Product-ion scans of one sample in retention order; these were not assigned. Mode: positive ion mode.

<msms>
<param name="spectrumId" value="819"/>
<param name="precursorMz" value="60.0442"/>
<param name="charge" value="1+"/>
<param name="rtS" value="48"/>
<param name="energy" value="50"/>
<mz>43.0178 60.0443</mz>
<intensity>359 1000</intensity>
</msms>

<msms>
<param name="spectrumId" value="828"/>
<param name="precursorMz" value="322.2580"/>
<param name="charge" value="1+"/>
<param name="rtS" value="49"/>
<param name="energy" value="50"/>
<mz>62.9862 94.5961 106.2856 215.3320 225.7678 274.9297</mz>
<intensity>893 1000 726 697 876 778</intensity>
</msms>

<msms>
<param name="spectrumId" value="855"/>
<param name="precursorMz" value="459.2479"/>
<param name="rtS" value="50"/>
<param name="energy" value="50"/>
<mz>72.8990 103.1227 119.0855 120.0887</mz>
<intensity>40 57 1000 48</intensity>
</msms>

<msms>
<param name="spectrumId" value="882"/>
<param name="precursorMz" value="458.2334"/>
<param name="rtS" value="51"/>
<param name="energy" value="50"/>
<mz>119.0856 382.3896 418.9904</mz>
<intensity>1000 232 228</intensity>
</msms>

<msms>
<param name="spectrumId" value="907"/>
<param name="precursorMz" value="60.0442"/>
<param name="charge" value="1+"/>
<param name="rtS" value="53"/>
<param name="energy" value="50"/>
<mz>43.0178 60.0443</mz>
<intensity>368 1000</intensity>
</msms>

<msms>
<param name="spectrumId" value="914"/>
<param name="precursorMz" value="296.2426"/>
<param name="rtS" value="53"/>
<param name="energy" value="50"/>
<mz>55.0542 57.0699 59.0491 67.0543 81.0700 93.0698 95.0856 109.1015 114.8542 135.1177</mz>
<intensity>390 490 623 549 1000 472 646 341 392 326</intensity>
</msms>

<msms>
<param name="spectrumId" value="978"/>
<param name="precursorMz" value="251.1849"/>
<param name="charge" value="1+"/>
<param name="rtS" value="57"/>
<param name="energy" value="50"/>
<mz>59.0492 63.4676 68.1544 71.2643 80.2828 120.0811 123.7781 162.7507 203.0708</mz>
<intensity>1000 204 238 241 214 457 191 208 214</intensity>
</msms>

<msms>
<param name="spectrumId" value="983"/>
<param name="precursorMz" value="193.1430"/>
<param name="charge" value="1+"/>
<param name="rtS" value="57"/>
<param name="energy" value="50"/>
<mz>47.0169 62.0602 81.0702 84.0812 102.0914 107.9599 145.0500</mz>
<intensity>295 428 404 344 845 1000 872</intensity>
</msms>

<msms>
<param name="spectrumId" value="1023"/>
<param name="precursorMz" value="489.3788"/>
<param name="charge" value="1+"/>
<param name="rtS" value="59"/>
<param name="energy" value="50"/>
<mz>79.9060 416.4590 437.3179 454.3393 455.3274 472.3567 489.3791</mz>
<intensity>74 67 73 82 340 200 1000</intensity>
</msms>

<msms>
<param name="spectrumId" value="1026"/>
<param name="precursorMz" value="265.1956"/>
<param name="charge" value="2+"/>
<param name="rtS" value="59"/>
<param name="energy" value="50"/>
<mz>62.0600 81.0697 84.0807 102.0912 123.1167 145.0494 146.1174 265.1956 302.1959 346.2217</mz>
<intensity>161 237 150 1000 316 126 201 183 62 266</intensity>
</msms>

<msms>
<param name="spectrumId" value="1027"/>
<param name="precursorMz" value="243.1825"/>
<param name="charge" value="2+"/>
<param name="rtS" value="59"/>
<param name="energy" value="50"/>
<mz>58.0650 62.0600 81.0698 84.0807 102.0912 123.1167 243.1828 302.1959 424.3051</mz>
<intensity>71 160 184 96 1000 299 152 250 42</intensity>
</msms>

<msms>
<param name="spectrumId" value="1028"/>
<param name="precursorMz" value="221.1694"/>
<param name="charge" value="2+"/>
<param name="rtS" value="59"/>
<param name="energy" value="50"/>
<mz>58.0650 62.0599 81.0697 84.0806 102.0912 123.1167 221.1695 258.1698 302.1963 380.2795</mz>
<intensity>1000 215 397 130 885 572 220 415 79 69</intensity>
</msms>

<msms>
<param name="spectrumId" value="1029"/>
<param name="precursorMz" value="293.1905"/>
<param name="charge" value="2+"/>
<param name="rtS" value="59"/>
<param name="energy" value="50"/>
<mz>81.0697 84.0807 102.0912 123.1166 145.0491 193.1383 202.1071 228.4223 293.1914 402.2108</mz>
<intensity>463 219 1000 492 316 344 472 84 127 166</intensity>
</msms>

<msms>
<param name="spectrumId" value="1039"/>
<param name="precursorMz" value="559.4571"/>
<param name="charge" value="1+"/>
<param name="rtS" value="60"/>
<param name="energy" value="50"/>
<mz>60.9083 110.8758 134.0076 380.4113 524.4210 525.4061 542.4345 557.2042 559.4575</mz>
<intensity>62 48 55 50 92 248 226 54 1000</intensity>
</msms>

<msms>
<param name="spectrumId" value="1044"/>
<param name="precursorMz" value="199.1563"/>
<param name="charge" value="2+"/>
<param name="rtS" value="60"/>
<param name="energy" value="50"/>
<mz>58.0650 74.0965 81.0698 84.0808 95.0856 100.0761 123.1167 199.1562 258.1699</mz>
<intensity>1000 142 188 68 51 44 218 131 238</intensity>
</msms>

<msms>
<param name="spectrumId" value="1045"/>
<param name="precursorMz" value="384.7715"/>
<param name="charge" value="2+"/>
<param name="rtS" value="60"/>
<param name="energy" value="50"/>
<mz>81.0697 84.0806 102.0912 123.1163 128.1072 145.0497 202.1073 384.7726 585.3734</mz>
<intensity>184 166 1000 158 55 51 100 90 200</intensity>
</msms>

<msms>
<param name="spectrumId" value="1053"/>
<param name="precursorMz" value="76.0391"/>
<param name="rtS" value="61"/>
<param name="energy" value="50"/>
<mz>55.4875 76.0393</mz>
<intensity>435 1000</intensity>
</msms>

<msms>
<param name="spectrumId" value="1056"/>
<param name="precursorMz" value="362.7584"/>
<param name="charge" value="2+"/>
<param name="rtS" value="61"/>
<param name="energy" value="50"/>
<mz>81.0697 84.0806 102.0911 123.1171 128.1071 145.0499 202.1071 328.2271 345.2539 541.3455</mz>
<intensity>282 220 1000 325 99 190 264 114 185 172</intensity>
</msms>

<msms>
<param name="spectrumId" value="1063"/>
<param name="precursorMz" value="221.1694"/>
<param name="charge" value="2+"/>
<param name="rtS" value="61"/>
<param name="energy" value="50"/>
<mz>58.0651 62.0600 81.0697 84.0807 102.0912 103.0947 123.1169 124.1202 258.1700 259.1727</mz>
<intensity>1000 212 385 172 852 222 416 249 205 302</intensity>
</msms>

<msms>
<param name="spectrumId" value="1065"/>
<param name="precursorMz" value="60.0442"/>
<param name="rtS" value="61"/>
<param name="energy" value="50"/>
<mz>42.0338 43.0178 60.0443</mz>
<intensity>17 344 1000</intensity>
</msms>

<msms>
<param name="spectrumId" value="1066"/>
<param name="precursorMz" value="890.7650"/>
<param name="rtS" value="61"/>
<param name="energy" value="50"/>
<mz>890.5975 2585.5283 2896.0215 4283.8159</mz>
<intensity>1000 730 884 781</intensity>
</msms>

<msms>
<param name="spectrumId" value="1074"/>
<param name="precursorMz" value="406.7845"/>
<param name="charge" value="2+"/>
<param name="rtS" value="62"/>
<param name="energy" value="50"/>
<mz>97.1599 102.0912 126.1439 195.8351 420.1967 629.4025 641.2987</mz>
<intensity>185 1000 157 181 161 247 161</intensity>
</msms>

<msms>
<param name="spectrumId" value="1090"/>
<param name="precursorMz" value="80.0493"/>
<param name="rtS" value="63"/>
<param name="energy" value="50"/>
<mz>55.1099 80.0494</mz>
<intensity>33 1000</intensity>
</msms>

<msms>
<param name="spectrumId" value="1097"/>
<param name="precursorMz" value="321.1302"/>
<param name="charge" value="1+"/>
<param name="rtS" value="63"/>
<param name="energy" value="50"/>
<mz>66.5795 71.7495 74.3385 141.1883 316.9137 321.1334</mz>
<intensity>206 188 198 233 232 1000</intensity>
</msms>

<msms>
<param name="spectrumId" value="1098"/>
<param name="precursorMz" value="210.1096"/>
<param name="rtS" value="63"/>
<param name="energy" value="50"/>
<mz>108.0612 148.9999 193.1342 210.1113</mz>
<intensity>414 358 1000 491</intensity>
</msms>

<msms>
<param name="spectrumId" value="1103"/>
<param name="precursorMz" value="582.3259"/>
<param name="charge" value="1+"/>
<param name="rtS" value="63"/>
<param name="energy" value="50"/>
<mz>81.0700 102.0913 123.1173 582.3275</mz>
<intensity>153 1000 188 121</intensity>
</msms>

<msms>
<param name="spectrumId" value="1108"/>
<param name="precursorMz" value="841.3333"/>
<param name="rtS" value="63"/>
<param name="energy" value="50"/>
<mz>628.7189 801.7302</mz>
<intensity>1000 860</intensity>
</msms>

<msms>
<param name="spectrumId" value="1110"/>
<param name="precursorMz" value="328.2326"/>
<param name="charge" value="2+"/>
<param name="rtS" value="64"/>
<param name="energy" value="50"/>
<mz>81.0698 89.0594 92.0051 92.7918 102.0914 118.2956 123.1169 397.3583</mz>
<intensity>640 433 351 347 1000 374 726 470</intensity>
</msms>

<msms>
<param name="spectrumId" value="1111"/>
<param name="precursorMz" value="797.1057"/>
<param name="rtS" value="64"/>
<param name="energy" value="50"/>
<mz>84.0807 86.0962 110.0714 120.0801 129.1026 265.0878 591.7570</mz>
<intensity>912 312 1000 349 305 365 283</intensity>
</msms>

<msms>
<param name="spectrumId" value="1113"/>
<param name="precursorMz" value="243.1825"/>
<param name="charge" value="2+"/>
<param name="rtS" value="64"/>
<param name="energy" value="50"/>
<mz>62.0600 81.0697 84.0807 102.0912 123.1167 243.1826 302.1958 424.3041</mz>
<intensity>163 181 77 1000 280 174 295 49</intensity>
</msms>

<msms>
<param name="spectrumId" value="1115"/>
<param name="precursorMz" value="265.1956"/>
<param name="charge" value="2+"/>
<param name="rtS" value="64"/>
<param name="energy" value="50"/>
<mz>62.0599 81.0698 84.0806 102.0911 123.1166 146.0984 146.1172 265.1925 328.1927 346.2221</mz>
<intensity>212 308 176 1000 385 99 138 102 102 211</intensity>
</msms>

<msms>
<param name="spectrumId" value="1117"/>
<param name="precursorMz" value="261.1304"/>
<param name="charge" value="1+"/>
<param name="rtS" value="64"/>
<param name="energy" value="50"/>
<mz>82.7068 94.7669 151.2938 189.4502 218.8132 261.1340</mz>
<intensity>203 215 204 220 216 1000</intensity>
</msms>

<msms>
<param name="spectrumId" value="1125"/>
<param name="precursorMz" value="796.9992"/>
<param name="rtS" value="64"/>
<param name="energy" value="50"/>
<mz>103.9089 143.5051 535.9803</mz>
<intensity>819 1000 895</intensity>
</msms>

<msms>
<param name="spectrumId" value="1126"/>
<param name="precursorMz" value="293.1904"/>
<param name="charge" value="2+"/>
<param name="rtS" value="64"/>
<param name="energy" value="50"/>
<mz>81.0699 82.5803 102.0912 123.1173 145.0495 155.1681 193.1385 202.1077 402.2097</mz>
<intensity>324 127 1000 401 271 130 188 314 142</intensity>
</msms>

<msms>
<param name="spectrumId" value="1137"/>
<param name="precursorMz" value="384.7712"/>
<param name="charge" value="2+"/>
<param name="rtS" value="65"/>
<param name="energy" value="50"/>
<mz>81.0697 84.0808 102.0912 103.0948 123.1171 128.1071 145.0501 202.1075 384.7721 585.3760</mz>
<intensity>141 188 1000 58 167 90 61 123 104 161</intensity>
</msms>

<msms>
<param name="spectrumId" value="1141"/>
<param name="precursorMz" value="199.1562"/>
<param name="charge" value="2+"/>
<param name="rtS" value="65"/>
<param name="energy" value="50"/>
<mz>58.0650 74.0963 81.0699 99.4579 100.0755 123.1174 173.8620 176.6558 199.1578 258.1698</mz>
<intensity>1000 652 169 134 148 288 145 142 150 247</intensity>
</msms>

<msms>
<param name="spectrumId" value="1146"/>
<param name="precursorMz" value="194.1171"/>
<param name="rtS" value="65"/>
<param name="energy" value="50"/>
<mz>58.0650 107.0496 135.0438 145.1602 194.1172</mz>
<intensity>313 212 1000 179 797</intensity>
</msms>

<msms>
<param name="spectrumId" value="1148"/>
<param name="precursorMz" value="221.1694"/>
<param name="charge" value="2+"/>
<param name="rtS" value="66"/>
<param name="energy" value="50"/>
<mz>58.0650 62.0600 81.0697 84.0807 102.0912 123.1168 221.1698 258.1697 302.1961 380.2770</mz>
<intensity>1000 276 396 155 994 601 328 522 90 83</intensity>
</msms>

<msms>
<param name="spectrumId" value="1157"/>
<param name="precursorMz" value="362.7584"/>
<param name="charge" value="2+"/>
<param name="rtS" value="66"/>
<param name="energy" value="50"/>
<mz>81.0696 84.0807 102.0913 123.1167 185.7277 190.6583 202.1081 208.9111 229.2911 442.8018</mz>
<intensity>350 223 1000 274 214 249 364 203 214 208</intensity>
</msms>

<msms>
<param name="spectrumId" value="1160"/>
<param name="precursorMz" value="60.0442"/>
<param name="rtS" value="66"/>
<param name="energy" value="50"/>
<mz>42.0338 43.0178 60.0443</mz>
<intensity>19 377 1000</intensity>
</msms>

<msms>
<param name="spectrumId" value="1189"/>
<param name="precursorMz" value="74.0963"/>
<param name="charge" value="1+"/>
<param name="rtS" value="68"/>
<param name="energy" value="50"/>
<mz>51.2155</mz>
<intensity>1000</intensity>
</msms>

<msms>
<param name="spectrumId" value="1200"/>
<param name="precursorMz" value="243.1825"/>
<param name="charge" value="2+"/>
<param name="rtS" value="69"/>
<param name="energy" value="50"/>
<mz>62.0599 81.0697 84.0806 102.0912 123.1167 128.1070 243.1825 302.1957 424.3048</mz>
<intensity>171 174 91 1000 280 44 155 233 52</intensity>
</msms>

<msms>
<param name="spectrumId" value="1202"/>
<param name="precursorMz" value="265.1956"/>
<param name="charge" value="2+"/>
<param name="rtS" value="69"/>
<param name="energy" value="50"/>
<mz>62.0600 81.0699 84.0809 102.0912 123.1170 146.1183 246.1341 265.1938 328.1949 346.2223</mz>
<intensity>151 306 138 1000 340 156 65 148 90 194</intensity>
</msms>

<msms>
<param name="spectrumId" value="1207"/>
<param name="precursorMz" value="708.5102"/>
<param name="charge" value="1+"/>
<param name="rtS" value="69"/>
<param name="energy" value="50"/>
<mz>118.0841 274.2060 327.0788 383.1402 439.2042 495.2626 551.3266 607.3892</mz>
<intensity>217 209 915 641 996 979 1000 806</intensity>
</msms>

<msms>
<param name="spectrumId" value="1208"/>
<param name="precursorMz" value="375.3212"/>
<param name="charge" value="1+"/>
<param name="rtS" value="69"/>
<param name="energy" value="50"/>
<mz>61.7081 87.8566 88.3178 125.2472</mz>
<intensity>920 881 1000 759</intensity>
</msms>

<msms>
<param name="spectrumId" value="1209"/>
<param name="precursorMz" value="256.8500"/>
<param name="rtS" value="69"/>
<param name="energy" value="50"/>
<mz>58.1346 61.7602 102.0917</mz>
<intensity>496 531 1000</intensity>
</msms>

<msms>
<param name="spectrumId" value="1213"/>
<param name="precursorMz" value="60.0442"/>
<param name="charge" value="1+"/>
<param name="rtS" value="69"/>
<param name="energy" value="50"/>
<mz>44.0131 44.0211 57.6747</mz>
<intensity>796 1000 501</intensity>
</msms>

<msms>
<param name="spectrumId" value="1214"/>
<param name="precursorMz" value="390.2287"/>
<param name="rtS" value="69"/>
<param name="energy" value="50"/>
<mz>58.3100 74.3779 81.0698 102.0912</mz>
<intensity>109 128 151 1000</intensity>
</msms>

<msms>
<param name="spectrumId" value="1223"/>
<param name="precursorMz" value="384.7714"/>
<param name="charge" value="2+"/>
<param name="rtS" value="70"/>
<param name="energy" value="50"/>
<mz>81.0698 84.0808 102.0912 123.1170 145.0489 202.1085 284.1860 310.7673 384.7722 585.3699</mz>
<intensity>165 208 1000 137 79 79 86 78 83 141</intensity>
</msms>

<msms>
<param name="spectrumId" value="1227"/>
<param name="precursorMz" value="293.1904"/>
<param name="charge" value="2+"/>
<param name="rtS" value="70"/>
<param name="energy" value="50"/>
<mz>62.0193 102.0913 123.6768 158.9291 172.5586 273.8935 428.3788</mz>
<intensity>392 1000 462 408 567 452 524</intensity>
</msms>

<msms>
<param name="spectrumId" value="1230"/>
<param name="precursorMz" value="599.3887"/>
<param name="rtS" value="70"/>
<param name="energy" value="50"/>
<mz>81.0701 84.0808 102.0915 274.0397 341.0835 343.9714</mz>
<intensity>295 406 1000 274 258 282</intensity>
</msms>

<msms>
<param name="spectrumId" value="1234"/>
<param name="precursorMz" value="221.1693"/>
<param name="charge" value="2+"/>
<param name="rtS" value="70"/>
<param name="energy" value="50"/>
<mz>58.0650 62.0598 81.0697 84.0807 102.0912 123.1168 221.1697 258.1702 302.1956 380.2803</mz>
<intensity>1000 224 396 160 896 541 330 450 80 58</intensity>
</msms>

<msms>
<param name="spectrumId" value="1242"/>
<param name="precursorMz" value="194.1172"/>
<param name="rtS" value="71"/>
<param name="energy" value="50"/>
<mz>53.9195 85.8712 135.0442 194.1183</mz>
<intensity>190 176 1000 438</intensity>
</msms>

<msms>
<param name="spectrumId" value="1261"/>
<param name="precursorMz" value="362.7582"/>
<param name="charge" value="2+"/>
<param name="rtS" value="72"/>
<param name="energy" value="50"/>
<mz>82.7717 102.0914 123.1176 168.0507 426.8524 567.9324 598.1818</mz>
<intensity>275 1000 337 351 315 318 328</intensity>
</msms>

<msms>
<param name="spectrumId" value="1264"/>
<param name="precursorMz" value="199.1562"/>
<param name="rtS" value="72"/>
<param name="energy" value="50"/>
<mz>58.0652 74.0961 134.9217 164.1074</mz>
<intensity>619 1000 156 169</intensity>
</msms>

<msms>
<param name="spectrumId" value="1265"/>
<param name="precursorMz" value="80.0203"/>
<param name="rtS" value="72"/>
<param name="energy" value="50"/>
<mz>42.0338 62.0101 62.0139 63.9977 64.9973 65.0011 80.0204</mz>
<intensity>475 255 713 825 471 810 1000</intensity>
</msms>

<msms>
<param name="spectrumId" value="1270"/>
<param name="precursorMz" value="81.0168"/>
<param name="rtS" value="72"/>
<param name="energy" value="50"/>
<mz>63.0064 65.9934 81.0169</mz>
<intensity>107 222 1000</intensity>
</msms>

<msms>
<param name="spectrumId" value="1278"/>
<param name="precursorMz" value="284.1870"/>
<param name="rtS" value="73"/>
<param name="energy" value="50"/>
<mz>54.6571 56.9614 61.9052 66.4355 86.4586 90.7785 120.1451 134.3911</mz>
<intensity>768 775 917 799 921 1000 900 957</intensity>
</msms>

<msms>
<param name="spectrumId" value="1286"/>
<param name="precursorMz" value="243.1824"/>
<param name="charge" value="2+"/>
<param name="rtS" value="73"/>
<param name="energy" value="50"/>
<mz>62.0600 81.0697 84.0808 102.0912 123.1167 243.1830 302.1957 424.3042</mz>
<intensity>142 177 85 1000 283 105 227 42</intensity>
</msms>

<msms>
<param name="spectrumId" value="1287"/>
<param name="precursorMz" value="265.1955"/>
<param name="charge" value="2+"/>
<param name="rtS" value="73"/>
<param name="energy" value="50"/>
<mz>62.0601 81.0699 102.0911 123.1166 138.2218 145.0500 146.1177 265.1953 346.2236 420.9111</mz>
<intensity>110 182 1000 219 100 98 167 170 159 98</intensity>
</msms>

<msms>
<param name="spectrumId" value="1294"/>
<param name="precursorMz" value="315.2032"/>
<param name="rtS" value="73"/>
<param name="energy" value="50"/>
<mz>70.8798 102.0914 213.9126 230.1933 250.2966 259.0416 290.3436 290.8668 294.0491</mz>
<intensity>295 1000 291 363 326 368 317 302 320</intensity>
</msms>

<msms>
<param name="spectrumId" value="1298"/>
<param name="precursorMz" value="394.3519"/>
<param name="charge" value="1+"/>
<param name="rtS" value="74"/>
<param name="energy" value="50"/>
<mz>55.8960 57.0704 69.9172 89.0596 125.9456 351.3173 394.3466</mz>
<intensity>331 401 307 514 347 330 1000</intensity>
</msms>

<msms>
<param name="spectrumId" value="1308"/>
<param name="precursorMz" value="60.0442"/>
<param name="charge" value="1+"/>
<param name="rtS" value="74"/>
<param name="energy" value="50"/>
<mz>43.0178 60.0443</mz>
<intensity>349 1000</intensity>
</msms>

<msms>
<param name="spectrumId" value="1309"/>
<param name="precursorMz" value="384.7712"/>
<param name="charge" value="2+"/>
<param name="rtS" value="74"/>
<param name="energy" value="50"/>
<mz>81.0697 81.4872 84.0808 102.0909 123.1171 143.6884 143.8615 314.3301 441.2434 585.3781</mz>
<intensity>254 123 213 1000 179 131 123 128 135 243</intensity>
</msms>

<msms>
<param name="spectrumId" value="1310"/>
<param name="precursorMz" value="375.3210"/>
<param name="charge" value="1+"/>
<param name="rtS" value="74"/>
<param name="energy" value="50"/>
<mz>96.0046 160.9148 288.3062 328.7971</mz>
<intensity>834 1000 802 844</intensity>
</msms>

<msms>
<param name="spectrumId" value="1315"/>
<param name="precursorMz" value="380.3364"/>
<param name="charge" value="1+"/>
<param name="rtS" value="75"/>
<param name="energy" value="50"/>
<mz>68.8510 225.8606</mz>
<intensity>958 1000</intensity>
</msms>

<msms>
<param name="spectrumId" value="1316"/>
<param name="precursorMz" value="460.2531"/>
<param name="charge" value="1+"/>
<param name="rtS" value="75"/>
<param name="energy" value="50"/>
<mz>75.0374 96.9167 102.0915 119.0857 131.0434</mz>
<intensity>593 511 1000 860 491</intensity>
</msms>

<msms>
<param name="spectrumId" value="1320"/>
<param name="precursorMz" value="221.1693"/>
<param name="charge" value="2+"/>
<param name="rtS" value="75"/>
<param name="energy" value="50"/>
<mz>58.0650 62.0602 81.0699 84.0808 102.0834 102.0912 123.1168 221.1698 258.1706 380.2821</mz>
<intensity>1000 236 419 136 133 867 594 199 419 95</intensity>
</msms>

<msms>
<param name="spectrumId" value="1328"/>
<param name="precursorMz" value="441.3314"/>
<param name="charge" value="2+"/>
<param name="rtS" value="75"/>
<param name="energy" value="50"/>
<mz>102.0913 228.4229 326.5616 441.3325 702.9384</mz>
<intensity>1000 269 187 709 210</intensity>
</msms>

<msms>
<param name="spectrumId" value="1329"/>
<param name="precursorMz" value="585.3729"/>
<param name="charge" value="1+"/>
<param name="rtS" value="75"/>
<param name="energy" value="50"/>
<mz>102.0913 108.9841 134.0189 202.1069 216.8379 352.3967 469.3012 585.3685</mz>
<intensity>1000 166 164 337 154 163 177 339</intensity>
</msms>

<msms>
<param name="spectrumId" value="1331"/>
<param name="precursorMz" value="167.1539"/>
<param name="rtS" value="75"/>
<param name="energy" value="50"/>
<mz>40.1343 167.1534</mz>
<intensity>186 1000</intensity>
</msms>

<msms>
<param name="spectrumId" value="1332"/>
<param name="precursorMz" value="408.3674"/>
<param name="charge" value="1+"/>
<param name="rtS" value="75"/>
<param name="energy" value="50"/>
<mz>55.1516 92.5495 111.6026 167.5571 188.5992 228.4277 284.7088 333.0271 358.0461</mz>
<intensity>655 793 746 781 729 1000 885 790 821</intensity>
</msms>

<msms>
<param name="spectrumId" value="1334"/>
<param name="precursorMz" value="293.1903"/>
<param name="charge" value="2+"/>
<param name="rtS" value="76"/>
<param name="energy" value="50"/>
<mz>76.9182 77.4734 85.1185 102.0913 116.8740 359.2924</mz>
<intensity>666 579 709 1000 564 535</intensity>
</msms>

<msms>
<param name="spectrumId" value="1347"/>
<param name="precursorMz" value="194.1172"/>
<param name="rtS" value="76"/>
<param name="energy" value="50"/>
<mz>46.5064 60.2452 135.0442 156.3604 194.1166</mz>
<intensity>283 285 1000 294 497</intensity>
</msms>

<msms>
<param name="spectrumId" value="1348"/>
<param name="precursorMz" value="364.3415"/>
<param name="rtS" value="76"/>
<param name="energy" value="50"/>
<mz>94.2469 108.3664 189.0120 255.4310 358.3248</mz>
<intensity>1000 713 698 639 860</intensity>
</msms>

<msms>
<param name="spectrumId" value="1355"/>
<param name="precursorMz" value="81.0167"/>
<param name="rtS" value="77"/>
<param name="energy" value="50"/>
<mz>42.0337 63.0064 64.0142 65.9934 81.0169</mz>
<intensity>31 104 21 214 1000</intensity>
</msms>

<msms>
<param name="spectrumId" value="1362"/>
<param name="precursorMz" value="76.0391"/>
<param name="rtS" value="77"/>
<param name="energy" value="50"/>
<mz>76.0394</mz>
<intensity>1000</intensity>
</msms>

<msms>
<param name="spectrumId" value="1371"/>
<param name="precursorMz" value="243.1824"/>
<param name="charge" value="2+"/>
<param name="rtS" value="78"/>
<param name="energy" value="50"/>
<mz>58.0650 62.0600 81.0697 84.0807 102.0912 123.1167 128.1069 243.1820 302.1958</mz>
<intensity>50 164 206 99 1000 309 58 93 208</intensity>
</msms>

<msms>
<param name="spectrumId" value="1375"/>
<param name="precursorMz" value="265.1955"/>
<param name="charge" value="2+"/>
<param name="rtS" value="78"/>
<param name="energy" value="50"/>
<mz>58.3698 59.4206 94.9297 102.0913 105.5155 123.1173 146.1178 219.6625 426.0819</mz>
<intensity>170 204 207 1000 220 239 237 212 202</intensity>
</msms>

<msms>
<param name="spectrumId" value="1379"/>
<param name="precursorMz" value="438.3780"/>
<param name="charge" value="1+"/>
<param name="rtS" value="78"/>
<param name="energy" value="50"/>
<mz>192.0019 233.2649 291.8537 300.7654</mz>
<intensity>964 950 1000 926</intensity>
</msms>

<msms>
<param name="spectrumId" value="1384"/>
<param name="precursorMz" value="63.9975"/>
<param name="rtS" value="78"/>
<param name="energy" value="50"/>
<mz>40.8674 41.7789 57.1635 61.8210</mz>
<intensity>837 1000 908 882</intensity>
</msms>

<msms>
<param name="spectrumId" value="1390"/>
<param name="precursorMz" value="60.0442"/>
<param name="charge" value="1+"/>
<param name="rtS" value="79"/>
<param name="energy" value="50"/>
<mz>43.0178 60.0443</mz>
<intensity>367 1000</intensity>
</msms>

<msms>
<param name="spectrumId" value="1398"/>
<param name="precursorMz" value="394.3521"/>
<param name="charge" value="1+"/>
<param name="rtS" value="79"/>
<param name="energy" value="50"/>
<mz>52.3480 93.4694 133.6773 176.6570 394.3474</mz>
<intensity>377 409 382 374 1000</intensity>
</msms>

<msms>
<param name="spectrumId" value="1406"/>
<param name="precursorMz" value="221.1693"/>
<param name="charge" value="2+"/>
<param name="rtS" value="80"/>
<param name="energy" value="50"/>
<mz>58.0650 62.0603 77.8603 81.0700 102.0914 123.1170 124.2934 145.5154 258.1698 294.6677</mz>
<intensity>1000 184 185 381 800 778 182 197 480 208</intensity>
</msms>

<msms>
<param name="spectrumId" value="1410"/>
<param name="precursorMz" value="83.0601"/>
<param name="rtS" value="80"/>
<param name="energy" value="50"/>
<mz>42.0338 83.0602</mz>
<intensity>1000 158</intensity>
</msms>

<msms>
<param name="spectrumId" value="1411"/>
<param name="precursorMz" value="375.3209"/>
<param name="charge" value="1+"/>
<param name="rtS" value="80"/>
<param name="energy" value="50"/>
<mz>58.8210 61.7141 71.0006 74.5054 138.6726 218.2083 281.5059</mz>
<intensity>821 1000 898 971 989 999 892</intensity>
</msms>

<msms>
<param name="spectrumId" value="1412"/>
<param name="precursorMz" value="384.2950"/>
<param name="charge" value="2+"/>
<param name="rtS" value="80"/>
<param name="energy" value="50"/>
<mz>81.0698 84.0808 99.1512 102.0912 172.5304 207.8925 363.9968 465.3526 560.2338 585.3751</mz>
<intensity>115 179 109 1000 117 116 110 122 116 160</intensity>
</msms>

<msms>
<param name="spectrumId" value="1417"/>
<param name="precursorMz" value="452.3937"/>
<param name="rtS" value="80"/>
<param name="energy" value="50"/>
<mz>70.2177 89.0598 89.4422</mz>
<intensity>525 1000 599</intensity>
</msms>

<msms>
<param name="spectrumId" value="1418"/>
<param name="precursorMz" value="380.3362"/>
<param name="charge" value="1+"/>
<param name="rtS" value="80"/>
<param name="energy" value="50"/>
<mz>70.2694 128.3318 176.2786 215.9337 282.1125</mz>
<intensity>819 812 914 936 1000</intensity>
</msms>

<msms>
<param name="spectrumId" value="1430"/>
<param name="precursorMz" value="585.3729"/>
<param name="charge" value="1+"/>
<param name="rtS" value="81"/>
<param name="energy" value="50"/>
<mz>84.0808 102.0914 282.2050 521.5374</mz>
<intensity>258 1000 222 257</intensity>
</msms>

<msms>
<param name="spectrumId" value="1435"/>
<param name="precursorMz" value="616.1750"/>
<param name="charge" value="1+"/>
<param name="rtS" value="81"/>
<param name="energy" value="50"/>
<mz>194.9570 497.1429 498.1512 557.1663 616.1808</mz>
<intensity>147 250 927 1000 687</intensity>
</msms>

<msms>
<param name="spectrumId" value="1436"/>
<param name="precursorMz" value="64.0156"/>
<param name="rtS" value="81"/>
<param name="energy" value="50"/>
<mz>47.5813 52.2304</mz>
<intensity>1000 928</intensity>
</msms>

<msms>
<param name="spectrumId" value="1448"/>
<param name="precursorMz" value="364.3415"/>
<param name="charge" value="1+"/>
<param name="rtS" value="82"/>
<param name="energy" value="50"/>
<mz>54.5709 94.1332 116.4203 203.6623 264.9618 326.6219</mz>
<intensity>816 750 741 811 816 1000</intensity>
</msms>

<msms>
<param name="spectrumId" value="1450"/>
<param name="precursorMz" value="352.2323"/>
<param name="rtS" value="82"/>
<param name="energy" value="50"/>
<mz>75.0397 138.3196 145.7443 156.6083 228.4267</mz>
<intensity>857 855 769 889 1000</intensity>
</msms>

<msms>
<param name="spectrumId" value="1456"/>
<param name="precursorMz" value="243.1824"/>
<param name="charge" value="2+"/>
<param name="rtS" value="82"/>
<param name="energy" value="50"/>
<mz>62.0601 81.0699 84.0811 95.0857 102.0912 123.1167 243.1831 302.1960</mz>
<intensity>147 205 86 49 1000 262 74 192</intensity>
</msms>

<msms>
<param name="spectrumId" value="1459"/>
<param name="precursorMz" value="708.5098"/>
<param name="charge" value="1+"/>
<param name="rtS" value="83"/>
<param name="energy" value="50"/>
<mz>110.0705 251.0456 327.0776 383.1402 439.2024 495.2662 551.3271 607.3914</mz>
<intensity>62 156 739 766 447 986 1000 413</intensity>
</msms>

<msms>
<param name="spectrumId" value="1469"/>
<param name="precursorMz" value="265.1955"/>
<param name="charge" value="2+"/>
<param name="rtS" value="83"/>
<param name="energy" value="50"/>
<mz>59.0492 76.3455 77.7785 92.3127 98.1956 102.0912 227.3262 306.4918 307.8549 476.8245</mz>
<intensity>477 458 469 478 423 1000 440 499 458 446</intensity>
</msms>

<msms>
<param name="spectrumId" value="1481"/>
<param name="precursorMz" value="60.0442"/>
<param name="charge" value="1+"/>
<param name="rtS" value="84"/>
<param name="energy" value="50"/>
<mz>43.0178 60.0443</mz>
<intensity>368 1000</intensity>
</msms>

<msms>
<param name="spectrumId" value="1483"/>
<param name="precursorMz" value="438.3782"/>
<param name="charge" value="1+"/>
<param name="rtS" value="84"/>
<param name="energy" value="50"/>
<mz>58.9914 77.8753 89.0598 150.0543</mz>
<intensity>534 565 1000 575</intensity>
</msms>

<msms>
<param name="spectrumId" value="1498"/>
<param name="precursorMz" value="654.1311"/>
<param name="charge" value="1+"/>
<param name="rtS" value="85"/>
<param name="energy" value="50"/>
<mz>99.9931 145.8565 172.9294 244.1149 501.1399 560.1589 616.1696 619.1624 654.1353</mz>
<intensity>202 237 260 234 611 326 389 420 1000</intensity>
</msms>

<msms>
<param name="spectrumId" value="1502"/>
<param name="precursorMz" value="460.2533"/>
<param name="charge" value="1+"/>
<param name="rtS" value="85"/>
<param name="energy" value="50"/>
<mz>58.9968 81.0703 102.0914 238.0534 260.1506 304.1172</mz>
<intensity>358 591 1000 331 490 352</intensity>
</msms>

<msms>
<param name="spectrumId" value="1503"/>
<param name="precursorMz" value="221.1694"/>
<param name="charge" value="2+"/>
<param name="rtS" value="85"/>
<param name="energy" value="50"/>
<mz>58.0651 74.0726 81.0700 102.0914 103.3414 123.1171 165.2288 208.8085 273.7985 439.4482</mz>
<intensity>810 556 600 1000 471 624 458 454 483 490</intensity>
</msms>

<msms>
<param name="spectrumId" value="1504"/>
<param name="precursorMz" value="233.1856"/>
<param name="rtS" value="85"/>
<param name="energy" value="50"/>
<mz>63.7977 69.3409 70.3670 94.5625 94.8633 130.0690</mz>
<intensity>737 811 730 786 1000 956</intensity>
</msms>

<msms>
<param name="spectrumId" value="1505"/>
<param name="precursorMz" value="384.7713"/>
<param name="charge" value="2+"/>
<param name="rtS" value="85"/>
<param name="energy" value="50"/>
<mz>95.9212 102.0914 119.6024 138.2098 489.4166</mz>
<intensity>375 1000 349 388 405</intensity>
</msms>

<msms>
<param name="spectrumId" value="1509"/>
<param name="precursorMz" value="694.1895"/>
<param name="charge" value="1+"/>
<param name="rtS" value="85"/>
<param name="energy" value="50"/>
<mz>468.1049 482.1183 483.1270 497.1420 498.1502 557.1631 616.1760</mz>
<intensity>43 78 130 403 585 762 1000</intensity>
</msms>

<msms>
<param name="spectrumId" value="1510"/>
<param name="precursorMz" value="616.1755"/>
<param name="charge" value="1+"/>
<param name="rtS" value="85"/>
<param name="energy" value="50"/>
<mz>470.1082 483.1208 484.1252 485.1330 497.1393 498.1451 499.1491 500.1553 558.1668 559.1684</mz>
<intensity>78 92 147 171 94 323 762 859 144 1000</intensity>
</msms>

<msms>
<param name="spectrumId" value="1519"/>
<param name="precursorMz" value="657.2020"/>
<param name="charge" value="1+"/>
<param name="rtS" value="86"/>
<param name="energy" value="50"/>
<mz>71.4939 87.6731 87.6798 97.7478 505.8275 616.1743</mz>
<intensity>971 902 1000 869 861 995</intensity>
</msms>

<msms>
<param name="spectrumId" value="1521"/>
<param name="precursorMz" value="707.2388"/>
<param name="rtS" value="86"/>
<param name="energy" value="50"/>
<mz>85.2125 95.5368 239.0270 551.9929</mz>
<intensity>880 1000 878 967</intensity>
</msms>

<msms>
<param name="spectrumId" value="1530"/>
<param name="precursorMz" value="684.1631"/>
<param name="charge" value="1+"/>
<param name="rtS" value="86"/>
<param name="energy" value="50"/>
<mz>73.0470 252.0427 498.1504 502.3370 521.1410 594.1656 612.1786 656.1709</mz>
<intensity>130 100 247 85 1000 542 140 162</intensity>
</msms>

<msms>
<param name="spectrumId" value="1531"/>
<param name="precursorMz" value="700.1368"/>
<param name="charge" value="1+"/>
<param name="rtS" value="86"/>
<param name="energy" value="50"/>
<mz>499.1508 505.1388 520.1585 596.0734</mz>
<intensity>776 847 827 1000</intensity>
</msms>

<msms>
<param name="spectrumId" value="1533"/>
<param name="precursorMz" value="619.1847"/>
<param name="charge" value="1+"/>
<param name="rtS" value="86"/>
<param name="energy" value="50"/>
<mz>485.1307 486.1309 498.1446 499.1522 500.1505 501.1516 558.1682 559.1677 560.1693 619.1812</mz>
<intensity>72 91 155 270 459 485 54 85 553 1000</intensity>
</msms>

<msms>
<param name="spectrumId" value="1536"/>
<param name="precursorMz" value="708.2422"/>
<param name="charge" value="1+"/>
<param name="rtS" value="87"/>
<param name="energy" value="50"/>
<mz>327.0778 383.1395 439.2063 495.2661 515.3083 551.3256 558.1678 561.7751</mz>
<intensity>1000 452 455 861 219 490 231 199</intensity>
</msms>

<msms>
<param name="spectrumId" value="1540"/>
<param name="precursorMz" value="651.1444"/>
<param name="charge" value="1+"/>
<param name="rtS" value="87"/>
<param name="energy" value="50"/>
<mz>482.1184 483.1255 497.1435 498.1505 541.1297 542.1457 557.1625 592.1340 615.1663 651.1470</mz>
<intensity>311 332 636 449 186 317 509 225 1000 261</intensity>
</msms>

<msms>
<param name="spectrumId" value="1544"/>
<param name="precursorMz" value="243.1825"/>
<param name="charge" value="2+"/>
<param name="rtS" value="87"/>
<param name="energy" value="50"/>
<mz>53.1245 62.0601 81.0699 84.0809 85.0647 102.0911 123.1167 243.1823 302.1963 350.4276</mz>
<intensity>48 201 163 72 59 1000 268 182 186 48</intensity>
</msms>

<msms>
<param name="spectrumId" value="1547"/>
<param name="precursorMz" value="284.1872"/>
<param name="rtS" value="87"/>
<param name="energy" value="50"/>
<mz>52.1180 223.7842 248.2468</mz>
<intensity>1000 889 895</intensity>
</msms>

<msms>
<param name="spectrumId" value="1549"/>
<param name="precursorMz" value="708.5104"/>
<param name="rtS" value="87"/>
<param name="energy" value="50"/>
<mz>327.0779 383.1419 439.2027 495.2679 514.9724 551.3282 560.6240 607.3897</mz>
<intensity>918 750 737 1000 247 872 241 490</intensity>
</msms>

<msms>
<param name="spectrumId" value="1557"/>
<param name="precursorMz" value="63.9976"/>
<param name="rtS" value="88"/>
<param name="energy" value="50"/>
<mz>42.3204 60.2263</mz>
<intensity>998 1000</intensity>
</msms>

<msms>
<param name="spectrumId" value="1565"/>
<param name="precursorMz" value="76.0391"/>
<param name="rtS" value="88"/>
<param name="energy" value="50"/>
<mz>76.0394</mz>
<intensity>1000</intensity>
</msms>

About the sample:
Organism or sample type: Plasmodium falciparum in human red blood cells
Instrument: Thermo Orbitrap Exploris 240
Sample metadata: time: 8 h; material: red blood cells; treatment: vehicle (DMSO); health: infected; strain: PfD7-GFP; chromatography: HILIC; Atlantis Premier BEH Z-HILIC (100 x 2.1mm, 1.7um)
Study: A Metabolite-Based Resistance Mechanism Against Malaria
